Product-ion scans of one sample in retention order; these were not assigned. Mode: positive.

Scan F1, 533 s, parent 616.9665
| m/z | rel. int. |
|---|---|
| 115.1121 | 38 |
| 118.0940 | 26 |
| 141.1147 | 29 |
| 147.0712 | 26 |
| 173.1543 | 38 |
| 176.1292 | 27 |
| 201.1104 | 36 |
| 217.1740 | 27 |
| 280.1869 | 26 |
| 321.1599 | 27 |
| 328.7649 | 33 |
| 357.2962 | 27 |
| 366.1517 | 28 |
| 370.8009 | 26 |
| 377.2133 | 26 |
| 399.8144 | 24 |
| 608.4211 | 100 |
| 608.9247 | 33 |
| 609.4222 | 26 |
| 609.9449 | 26 |
| 612.4296 | 27 |
| 612.9166 | 27 |
| 613.4272 | 24 |
| 613.4686 | 39 |
| 613.9316 | 44 |
| 615.4438 | 41 |

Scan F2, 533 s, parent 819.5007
| m/z | rel. int. |
|---|---|
| 97.1082 | 4 |
| 108.0441 | 4 |
| 109.0633 | 5 |
| 137.0631 | 4 |
| 139.1097 | 4 |
| 151.0373 | 4 |
| 187.0915 | 4 |
| 199.0995 | 5 |
| 221.1356 | 4 |
| 227.2036 | 7 |
| 228.1469 | 4 |
| 231.1930 | 4 |
| 241.1005 | 5 |
| 244.1664 | 4 |
| 309.2837 | 5 |
| 360.7657 | 4 |
| 365.1365 | 100 |
| 366.1400 | 37 |
| 367.1334 | 4 |
| 382.7514 | 4 |
| 399.3057 | 4 |
| 401.1990 | 4 |
| 405.3512 | 4 |
| 561.4102 | 4 |
| 641.3087 | 4 |
| 739.1255 | 4 |
| 761.5130 | 4 |
| 766.9927 | 4 |
| 785.5435 | 8 |
| 814.5878 | 7 |
| 815.6532 | 4 |
| 816.5807 | 7 |
| 817.0467 | 4 |
| 817.1092 | 4 |
| 817.4003 | 12 |
| 817.5784 | 7 |

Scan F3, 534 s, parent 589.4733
| m/z | rel. int. |
|---|---|
| 101.0941 | 5 |
| 115.0750 | 5 |
| 115.1115 | 29 |
| 116.1150 | 8 |
| 117.0907 | 28 |
| 133.0866 | 6 |
| 159.1403 | 5 |
| 173.1172 | 7 |
| 173.1533 | 100 |
| 174.1566 | 8 |
| 175.1329 | 17 |
| 176.1374 | 5 |
| 185.1324 | 5 |
| 204.1548 | 6 |
| 231.1971 | 27 |
| 232.1981 | 7 |
| 233.1746 | 34 |
| 234.1789 | 5 |
| 243.1728 | 4 |
| 261.2030 | 5 |
| 289.2393 | 8 |
| 291.2156 | 20 |
| 292.2257 | 6 |
| 295.2278 | 8 |
| 349.2589 | 12 |
| 350.2614 | 4 |
| 407.3011 | 11 |
| 465.3436 | 7 |
| 474.3560 | 5 |
| 523.3865 | 7 |
| 586.7654 | 5 |
| 586.9186 | 11 |
| 587.3226 | 8 |
| 587.4208 | 10 |
| 587.7594 | 6 |
| 587.9302 | 13 |

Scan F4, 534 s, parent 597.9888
| m/z | rel. int. |
|---|---|
| 115.1114 | 57 |
| 116.1145 | 8 |
| 117.0906 | 27 |
| 141.1128 | 20 |
| 173.1536 | 100 |
| 174.1548 | 10 |
| 175.1335 | 19 |
| 214.1563 | 16 |
| 231.1959 | 64 |
| 232.1975 | 8 |
| 233.1740 | 25 |
| 234.1748 | 9 |
| 241.1992 | 8 |
| 243.1745 | 26 |
| 250.2029 | 8 |
| 251.1874 | 10 |
| 269.7189 | 58 |
| 270.2197 | 15 |
| 272.1989 | 21 |
| 289.2365 | 21 |
| 298.7405 | 49 |
| 299.2388 | 16 |
| 301.2159 | 13 |
| 301.7232 | 7 |
| 327.7610 | 32 |
| 328.2603 | 11 |
| 330.2413 | 8 |
| 347.2814 | 15 |
| 356.7815 | 9 |
| 357.2816 | 10 |
| 405.3147 | 9 |
| 406.3351 | 8 |
| 414.8230 | 11 |
| 543.3838 | 8 |

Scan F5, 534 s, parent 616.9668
| m/z | rel. int. |
|---|---|
| 139.0511 | 39 |
| 173.1530 | 76 |
| 188.0445 | 38 |
| 199.1697 | 41 |
| 233.1743 | 61 |
| 251.1667 | 42 |
| 278.2202 | 41 |
| 309.2115 | 39 |
| 319.2423 | 41 |
| 355.2884 | 36 |
| 475.2918 | 38 |
| 561.3275 | 36 |
| 597.9526 | 48 |
| 608.4105 | 100 |
| 608.5635 | 38 |
| 608.9215 | 82 |
| 609.4067 | 44 |
| 610.9151 | 39 |
| 611.9500 | 50 |
| 613.4233 | 68 |
| 614.9660 | 41 |
| 615.4149 | 47 |

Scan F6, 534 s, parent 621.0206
| m/z | rel. int. |
|---|---|
| 115.1109 | 24 |
| 117.0926 | 18 |
| 173.1539 | 23 |
| 231.1924 | 12 |
| 233.1768 | 22 |
| 298.7378 | 12 |
| 307.1847 | 14 |
| 308.2344 | 11 |
| 313.2596 | 13 |
| 322.7259 | 15 |
| 423.3102 | 11 |
| 551.6920 | 12 |
| 600.4248 | 21 |
| 600.9338 | 12 |
| 609.4236 | 12 |
| 611.9701 | 15 |
| 612.9776 | 31 |
| 613.4681 | 13 |
| 617.4337 | 44 |
| 617.8339 | 20 |
| 617.8866 | 12 |
| 617.9368 | 27 |
| 618.1362 | 12 |
| 618.3019 | 15 |
| 618.3947 | 18 |
| 618.4471 | 17 |
| 618.5025 | 32 |
| 618.9009 | 12 |
| 618.9432 | 13 |
| 618.9836 | 18 |
| 619.4080 | 100 |
| 619.4682 | 58 |

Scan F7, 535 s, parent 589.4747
| m/z | rel. int. |
|---|---|
| 101.0935 | 6 |
| 115.1118 | 26 |
| 117.0916 | 21 |
| 159.1366 | 6 |
| 173.1174 | 6 |
| 173.1532 | 100 |
| 174.1566 | 10 |
| 175.1323 | 38 |
| 176.1328 | 6 |
| 204.1556 | 6 |
| 231.1961 | 28 |
| 232.1970 | 5 |
| 233.1750 | 26 |
| 234.1803 | 4 |
| 249.1524 | 5 |
| 255.2338 | 8 |
| 272.1881 | 5 |
| 289.2368 | 6 |
| 291.2195 | 20 |
| 349.2610 | 8 |
| 349.7640 | 4 |
| 350.2552 | 4 |
| 405.3276 | 5 |
| 407.2974 | 8 |
| 408.3109 | 5 |
| 425.3705 | 5 |
| 465.3415 | 8 |
| 474.3550 | 4 |
| 507.4212 | 6 |
| 521.2097 | 4 |
| 523.3833 | 4 |
| 586.4320 | 7 |
| 586.9128 | 13 |
| 587.4310 | 13 |
| 587.7485 | 6 |

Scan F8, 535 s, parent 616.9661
| m/z | rel. int. |
|---|---|
| 108.0814 | 33 |
| 115.1122 | 100 |
| 116.1148 | 45 |
| 129.0557 | 26 |
| 133.0889 | 27 |
| 173.1538 | 38 |
| 227.1361 | 26 |
| 233.1774 | 50 |
| 248.0840 | 32 |
| 278.2137 | 26 |
| 280.1804 | 30 |
| 311.1560 | 29 |
| 335.1693 | 32 |
| 383.3184 | 26 |
| 396.2606 | 27 |
| 411.3592 | 30 |
| 477.3026 | 32 |
| 483.3781 | 31 |
| 608.4174 | 56 |
| 608.9387 | 52 |
| 611.9689 | 89 |
| 612.4662 | 39 |
| 612.9401 | 40 |
| 613.4294 | 48 |
| 613.4689 | 31 |
| 613.9264 | 61 |
| 615.4333 | 55 |

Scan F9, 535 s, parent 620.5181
| m/z | rel. int. |
|---|---|
| 102.0660 | 22 |
| 105.0379 | 18 |
| 115.1100 | 34 |
| 117.0885 | 17 |
| 133.0935 | 17 |
| 173.1525 | 47 |
| 177.0963 | 19 |
| 191.0308 | 17 |
| 251.1844 | 19 |
| 288.1972 | 20 |
| 293.2583 | 20 |
| 305.1602 | 20 |
| 308.1241 | 19 |
| 309.2762 | 26 |
| 328.2677 | 20 |
| 328.7650 | 19 |
| 477.2054 | 17 |
| 579.4491 | 22 |
| 608.9238 | 19 |
| 611.9739 | 41 |
| 616.9319 | 62 |
| 617.2825 | 41 |
| 617.4354 | 100 |
| 617.8296 | 17 |
| 617.9343 | 91 |
| 618.0417 | 17 |
| 618.3006 | 38 |
| 618.4249 | 41 |
| 618.4406 | 35 |

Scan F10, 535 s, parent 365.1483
| m/z | rel. int. |
|---|---|
| 151.1033 | 52 |
| 243.1020 | 100 |

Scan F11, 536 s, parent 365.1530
| m/z | rel. int. |
|---|---|
| 98.9843 | 56 |
| 115.1121 | 59 |
| 130.0582 | 56 |
| 151.0984 | 62 |
| 163.0769 | 54 |
| 219.9958 | 51 |
| 243.0970 | 100 |
| 245.0339 | 51 |
| 267.2674 | 49 |
| 298.1333 | 54 |
| 326.1350 | 49 |
| 363.2169 | 82 |

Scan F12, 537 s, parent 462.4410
| m/z | rel. int. |
|---|---|
| 91.0538 | 7 |
| 95.0852 | 7 |
| 99.0456 | 7 |
| 109.0923 | 8 |
| 123.1155 | 6 |
| 149.1311 | 7 |
| 161.1328 | 6 |
| 167.0340 | 7 |
| 171.1378 | 100 |
| 172.1362 | 25 |
| 185.1504 | 9 |
| 186.1611 | 6 |
| 193.1497 | 7 |
| 196.1008 | 8 |
| 199.1656 | 9 |
| 227.1992 | 12 |
| 239.1749 | 6 |
| 242.9345 | 7 |
| 243.9454 | 7 |
| 250.0889 | 6 |
| 253.0119 | 6 |
| 254.1485 | 7 |
| 257.2545 | 7 |
| 259.1970 | 9 |
| 260.9508 | 7 |
| 265.2171 | 7 |
| 275.1711 | 7 |
| 319.2915 | 12 |
| 380.0179 | 6 |
| 421.3239 | 6 |
| 445.3881 | 13 |
| 446.3994 | 6 |
| 448.4110 | 8 |
| 460.3362 | 7 |

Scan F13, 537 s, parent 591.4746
| m/z | rel. int. |
|---|---|
| 108.0875 | 19 |
| 115.1103 | 43 |
| 116.1192 | 22 |
| 117.0898 | 44 |
| 159.1442 | 19 |
| 173.1543 | 100 |
| 175.1310 | 44 |
| 183.0992 | 18 |
| 203.1625 | 19 |
| 217.1037 | 20 |
| 219.1562 | 19 |
| 223.0931 | 19 |
| 231.1981 | 29 |
| 232.1826 | 20 |
| 233.1750 | 34 |
| 265.2754 | 18 |
| 270.2202 | 21 |
| 273.2188 | 25 |
| 274.2023 | 20 |
| 291.2155 | 51 |
| 323.2921 | 34 |
| 349.2575 | 19 |
| 356.7777 | 18 |
| 357.3036 | 24 |
| 367.2710 | 19 |
| 387.2765 | 18 |
| 406.3204 | 18 |
| 466.3490 | 19 |
| 479.3051 | 19 |
| 524.3841 | 18 |
| 540.8326 | 19 |
| 545.3732 | 19 |
| 573.4200 | 23 |
| 589.4154 | 49 |
| 589.5443 | 23 |
| 589.7260 | 19 |

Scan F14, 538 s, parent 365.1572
| m/z | rel. int. |
|---|---|
| 158.9572 | 86 |
| 164.0761 | 86 |
| 166.0788 | 86 |
| 183.1152 | 100 |
| 233.2288 | 86 |
| 243.0976 | 96 |
| 244.1041 | 96 |
| 333.0866 | 86 |
| 347.3169 | 68 |

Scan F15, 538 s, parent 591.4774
| m/z | rel. int. |
|---|---|
| 97.0631 | 33 |
| 100.0851 | 33 |
| 101.0960 | 33 |
| 117.0908 | 100 |
| 130.0966 | 33 |
| 173.1504 | 79 |
| 174.1557 | 35 |
| 175.1432 | 41 |
| 183.1047 | 33 |
| 189.0846 | 38 |
| 228.0897 | 33 |
| 231.1934 | 37 |
| 272.2083 | 38 |
| 283.2668 | 62 |
| 291.2207 | 40 |
| 311.3065 | 67 |
| 320.2379 | 41 |
| 327.7705 | 33 |
| 330.2335 | 32 |
| 347.2694 | 32 |
| 349.2490 | 32 |
| 415.3292 | 33 |
| 440.9357 | 35 |
| 479.3310 | 33 |
| 529.4449 | 32 |
| 540.3438 | 38 |
| 567.4273 | 35 |
| 573.4689 | 38 |
| 583.4152 | 33 |
| 587.7424 | 46 |
| 589.3154 | 35 |
| 589.4849 | 43 |

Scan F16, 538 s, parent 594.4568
| m/z | rel. int. |
|---|---|
| 112.0883 | 7 |
| 115.1123 | 23 |
| 117.0915 | 8 |
| 141.1127 | 17 |
| 159.1176 | 7 |
| 173.1548 | 24 |
| 214.1608 | 9 |
| 231.1949 | 16 |
| 233.1748 | 19 |
| 243.1762 | 7 |
| 252.1934 | 7 |
| 256.1873 | 10 |
| 269.7197 | 8 |
| 270.7105 | 7 |
| 295.1833 | 7 |
| 298.7394 | 14 |
| 301.2237 | 7 |
| 328.2782 | 7 |
| 333.0866 | 8 |
| 356.7870 | 7 |
| 385.7988 | 9 |
| 426.7160 | 7 |
| 444.3516 | 7 |
| 472.8803 | 8 |
| 525.3130 | 7 |
| 555.8462 | 7 |
| 591.4454 | 78 |
| 591.9451 | 100 |
| 592.4489 | 57 |
| 592.5762 | 9 |

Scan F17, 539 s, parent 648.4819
| m/z | rel. int. |
|---|---|
| 90.9798 | 38 |
| 97.0964 | 33 |
| 119.0313 | 41 |
| 131.0690 | 34 |
| 133.0819 | 34 |
| 157.1176 | 34 |
| 173.1523 | 31 |
| 189.1174 | 43 |
| 200.9524 | 34 |
| 226.9591 | 31 |
| 227.1269 | 31 |
| 227.2018 | 36 |
| 233.1711 | 39 |
| 238.1673 | 36 |
| 243.1204 | 39 |
| 244.1879 | 38 |
| 245.1395 | 31 |
| 251.1652 | 33 |
| 251.1914 | 31 |
| 284.2648 | 38 |
| 302.2183 | 33 |
| 307.8888 | 33 |
| 313.3169 | 33 |
| 327.2092 | 33 |
| 337.1024 | 100 |
| 338.2334 | 33 |
| 349.6669 | 43 |
| 368.2888 | 38 |
| 403.2562 | 33 |
| 409.7901 | 39 |
| 410.2974 | 48 |
| 427.3734 | 31 |
| 568.4732 | 44 |
| 569.4835 | 70 |
| 644.9788 | 33 |
| 645.4474 | 38 |

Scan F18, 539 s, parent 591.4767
| m/z | rel. int. |
|---|---|
| 117.0907 | 39 |
| 127.0712 | 25 |
| 158.1260 | 31 |
| 160.0972 | 26 |
| 173.1515 | 55 |
| 175.1334 | 26 |
| 214.1491 | 25 |
| 231.2003 | 44 |
| 243.1750 | 27 |
| 287.1818 | 28 |
| 323.2932 | 100 |
| 327.7635 | 25 |
| 349.2543 | 36 |
| 349.6743 | 26 |
| 356.7744 | 26 |
| 365.2883 | 40 |
| 376.1711 | 28 |
| 385.8026 | 54 |
| 485.3565 | 25 |
| 540.3489 | 25 |
| 548.3997 | 26 |
| 573.4699 | 28 |
| 580.9761 | 25 |
| 582.9287 | 37 |
| 583.4397 | 52 |
| 586.9017 | 26 |
| 588.4349 | 31 |
| 589.4007 | 40 |
| 589.4357 | 39 |

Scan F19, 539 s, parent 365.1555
| m/z | rel. int. |
|---|---|
| 145.0240 | 76 |
| 243.0986 | 100 |
| 244.1040 | 80 |
| 363.2128 | 92 |

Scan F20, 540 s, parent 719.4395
| m/z | rel. int. |
|---|---|
| 111.0425 | 30 |
| 117.0905 | 29 |
| 137.1072 | 29 |
| 173.1510 | 28 |
| 177.0901 | 82 |
| 202.0898 | 34 |
| 227.1315 | 54 |
| 239.0917 | 30 |
| 249.1966 | 28 |
| 283.3203 | 37 |
| 284.1240 | 28 |
| 289.1426 | 28 |
| 299.2543 | 39 |
| 308.2935 | 30 |
| 309.1270 | 34 |
| 309.1948 | 29 |
| 311.2819 | 28 |
| 371.2434 | 30 |
| 378.1968 | 45 |
| 394.2521 | 29 |
| 442.3395 | 29 |
| 443.2619 | 43 |
| 468.7905 | 30 |
| 472.2535 | 30 |
| 492.3678 | 38 |
| 510.6573 | 30 |
| 592.4034 | 29 |
| 599.4475 | 100 |
| 600.4584 | 51 |
| 616.0852 | 32 |
| 697.3981 | 29 |
| 716.3732 | 36 |
| 716.4433 | 42 |
| 716.5344 | 30 |
| 717.3589 | 33 |
| 717.4988 | 76 |

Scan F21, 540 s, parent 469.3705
| m/z | rel. int. |
|---|---|
| 100.0771 | 8 |
| 109.0985 | 7 |
| 175.0151 | 100 |
| 176.0180 | 8 |
| 177.1385 | 6 |
| 189.1010 | 7 |
| 193.0264 | 9 |
| 195.1385 | 16 |
| 239.2362 | 7 |
| 263.1810 | 7 |
| 267.0851 | 7 |
| 315.1722 | 7 |
| 316.1828 | 12 |
| 365.1743 | 7 |
| 376.0015 | 7 |
| 387.4289 | 8 |
| 451.3245 | 7 |
| 451.3809 | 9 |
| 455.3238 | 15 |
| 456.3435 | 8 |
| 466.5054 | 6 |
| 467.3729 | 9 |

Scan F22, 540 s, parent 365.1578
| m/z | rel. int. |
|---|---|
| 158.9648 | 62 |
| 207.0519 | 54 |
| 210.9493 | 59 |
| 243.1070 | 100 |
| 333.0541 | 51 |
| 337.3128 | 51 |

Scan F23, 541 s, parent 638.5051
| m/z | rel. int. |
|---|---|
| 111.1222 | 4 |
| 115.1132 | 8 |
| 117.0918 | 5 |
| 157.1212 | 5 |
| 173.1541 | 17 |
| 175.1316 | 4 |
| 231.1952 | 5 |
| 233.1741 | 6 |
| 269.7171 | 4 |
| 283.2578 | 5 |
| 291.7280 | 4 |
| 298.7393 | 6 |
| 356.7796 | 6 |
| 405.3232 | 4 |
| 429.2775 | 6 |
| 626.9728 | 17 |
| 627.4736 | 18 |
| 627.9813 | 12 |
| 629.4568 | 14 |
| 629.9519 | 8 |
| 630.9977 | 5 |
| 635.4879 | 100 |
| 635.9900 | 86 |
| 636.4182 | 5 |
| 636.4899 | 48 |
| 636.9931 | 28 |

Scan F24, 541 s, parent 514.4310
| m/z | rel. int. |
|---|---|
| 105.0310 | 8 |
| 111.0467 | 10 |
| 175.0139 | 100 |
| 177.0903 | 30 |
| 189.1120 | 8 |
| 193.1828 | 7 |
| 226.9461 | 5 |
| 254.2182 | 8 |
| 255.9392 | 7 |
| 263.0651 | 7 |
| 284.1845 | 10 |
| 313.1851 | 7 |
| 315.1349 | 8 |
| 315.1726 | 14 |
| 329.1930 | 7 |
| 365.1249 | 6 |
| 374.1997 | 7 |
| 377.2341 | 7 |
| 378.8871 | 7 |
| 387.0340 | 7 |
| 460.8440 | 10 |
| 469.3432 | 15 |
| 470.3488 | 13 |
| 477.3050 | 7 |
| 512.3907 | 10 |

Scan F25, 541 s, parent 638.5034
| m/z | rel. int. |
|---|---|
| 115.1114 | 8 |
| 117.0903 | 4 |
| 173.1545 | 12 |
| 175.1318 | 3 |
| 214.1550 | 3 |
| 231.1946 | 6 |
| 233.1744 | 7 |
| 234.1758 | 2 |
| 241.2014 | 4 |
| 250.2021 | 2 |
| 269.7213 | 4 |
| 270.2209 | 2 |
| 272.1956 | 2 |
| 289.2393 | 3 |
| 298.7388 | 3 |
| 313.2029 | 3 |
| 327.7613 | 3 |
| 356.7795 | 2 |
| 626.9753 | 13 |
| 627.4790 | 16 |
| 627.9836 | 5 |
| 628.4812 | 6 |
| 629.4579 | 6 |
| 629.9571 | 5 |
| 630.4562 | 2 |
| 635.4891 | 75 |
| 635.9913 | 100 |
| 636.4931 | 56 |
| 636.9948 | 13 |

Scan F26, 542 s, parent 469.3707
| m/z | rel. int. |
|---|---|
| 129.0511 | 8 |
| 133.0889 | 7 |
| 155.1774 | 8 |
| 175.0162 | 100 |
| 176.0197 | 7 |
| 193.0278 | 12 |
| 214.0736 | 8 |
| 315.1728 | 20 |
| 317.1675 | 7 |
| 329.1865 | 5 |
| 340.1265 | 8 |
| 421.3574 | 6 |
| 433.4160 | 7 |
| 467.3208 | 5 |

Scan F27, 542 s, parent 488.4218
| m/z | rel. int. |
|---|---|
| 127.1122 | 12 |
| 128.1133 | 6 |
| 161.0899 | 7 |
| 175.0143 | 58 |
| 175.8285 | 7 |
| 176.0186 | 6 |
| 193.0224 | 7 |
| 199.1247 | 11 |
| 267.1243 | 7 |
| 315.1722 | 6 |
| 316.1804 | 9 |
| 327.2537 | 100 |
| 328.2543 | 12 |
| 329.2587 | 12 |
| 341.9991 | 8 |
| 351.1688 | 5 |
| 356.2709 | 7 |
| 363.7929 | 7 |
| 370.2603 | 8 |
| 419.2906 | 6 |
| 443.3480 | 6 |
| 448.9542 | 6 |
| 471.3599 | 6 |

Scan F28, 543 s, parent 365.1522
| m/z | rel. int. |
|---|---|
| 105.0358 | 79 |
| 179.0887 | 88 |
| 226.9503 | 88 |
| 243.0988 | 92 |
| 273.2550 | 100 |
| 363.1562 | 79 |
| 363.2253 | 88 |

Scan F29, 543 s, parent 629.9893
| m/z | rel. int. |
|---|---|
| 115.1122 | 52 |
| 117.0895 | 38 |
| 159.1361 | 9 |
| 173.1534 | 43 |
| 174.1562 | 14 |
| 175.1339 | 9 |
| 214.1535 | 12 |
| 231.1970 | 31 |
| 233.1748 | 20 |
| 241.1996 | 9 |
| 243.1746 | 8 |
| 269.7188 | 12 |
| 270.2208 | 8 |
| 270.7270 | 9 |
| 272.2005 | 10 |
| 272.6999 | 11 |
| 298.7396 | 16 |
| 301.2162 | 14 |
| 327.7585 | 19 |
| 330.2375 | 9 |
| 359.2652 | 13 |
| 385.8003 | 9 |
| 405.3190 | 16 |
| 423.3404 | 7 |
| 482.3737 | 8 |
| 545.3914 | 7 |
| 626.4745 | 9 |
| 626.9779 | 70 |
| 627.1157 | 8 |
| 627.4744 | 100 |
| 627.7392 | 8 |
| 627.9797 | 27 |
| 628.3515 | 8 |
| 628.4797 | 14 |

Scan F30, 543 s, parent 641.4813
| m/z | rel. int. |
|---|---|
| 115.1112 | 5 |
| 117.0901 | 2 |
| 173.1532 | 6 |
| 174.1566 | 3 |
| 214.1553 | 4 |
| 231.1941 | 4 |
| 272.1990 | 4 |
| 272.7010 | 2 |
| 289.2458 | 1 |
| 301.2162 | 1 |
| 311.2211 | 2 |
| 427.2980 | 2 |
| 445.3073 | 2 |
| 561.4030 | 2 |
| 629.4536 | 6 |
| 629.9513 | 6 |
| 630.4540 | 5 |
| 630.9682 | 2 |
| 637.9000 | 1 |
| 637.9683 | 71 |
| 638.4694 | 100 |
| 638.5697 | 2 |
| 638.9698 | 47 |
| 639.4735 | 22 |
| 639.9728 | 5 |

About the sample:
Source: Homo sapiens
Acquired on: maXis
Study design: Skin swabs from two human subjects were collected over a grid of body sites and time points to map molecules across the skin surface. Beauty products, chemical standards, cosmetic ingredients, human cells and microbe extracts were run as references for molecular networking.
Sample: material: skin swab
Project: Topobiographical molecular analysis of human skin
